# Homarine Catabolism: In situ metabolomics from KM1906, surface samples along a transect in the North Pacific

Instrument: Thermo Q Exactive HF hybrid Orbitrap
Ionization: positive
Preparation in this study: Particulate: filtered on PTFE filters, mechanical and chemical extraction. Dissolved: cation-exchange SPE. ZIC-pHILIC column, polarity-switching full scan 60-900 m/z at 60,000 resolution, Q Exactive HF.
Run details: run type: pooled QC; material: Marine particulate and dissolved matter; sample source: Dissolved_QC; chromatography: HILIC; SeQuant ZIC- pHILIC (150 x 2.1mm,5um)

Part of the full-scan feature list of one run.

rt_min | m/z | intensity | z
0.36 | 186.953 | 1.9e4 | -
0.36 | 104.037 | 1.9e4 | -
0.38 | 166.050 | 2.0e4 | -
0.38 | 214.228 | 1.6e4 | -
0.38 | 170.154 | 1.6e4 | -
0.38 | 209.154 | 1.6e4 | -
0.39 | 138.066 | 2.8e4 | -
0.39 | 213.065 | 1.8e4 | -
0.39 | 147.102 | 1.5e4 | -
0.41 | 84.058 | 3.2e4 | -
0.41 | 394.353 | 2.0e4 | -
0.41 | 262.144 | 1.9e4 | -
0.41 | 240.171 | 1.5e4 | -
0.42 | 140.127 | 6.6e4 | -
0.42 | 206.140 | 2.7e4 | -
0.42 | 208.170 | 2.2e4 | -
0.42 | 156.991 | 2.0e4 | -
0.42 | 272.138 | 1.7e4 | -
0.42 | 330.264 | 1.5e4 | -
0.44 | 288.113 | 6.5e4 | -
0.44 | 384.359 | 3.5e4 | -
0.44 | 184.038 | 2.9e4 | -
0.44 | 183.030 | 2.5e4 | -
0.44 | 187.127 | 2.0e4 | -
0.44 | 482.406 | 1.9e4 | -
0.46 | 166.144 | 3.2e4 | -
0.46 | 227.594 | 2.1e4 | -
0.46 | 384.146 | 1.8e4 | -
0.46 | 164.067 | 1.8e4 | -
0.47 | 182.023 | 1.6e4 | -
0.47 | 354.052 | 1.6e4 | -
0.47 | 180.102 | 1.4e4 | -
0.49 | 338.056 | 2.7e4 | -
0.49 | 140.011 | 1.8e4 | -
0.49 | 148.035 | 1.6e4 | -
0.50 | 252.025 | 1.8e4 | -
0.50 | 240.919 | 1.8e4 | -
0.50 | 306.182 | 1.7e4 | -
0.50 | 261.144 | 1.5e4 | -
0.52 | 359.205 | 1.6e4 | -
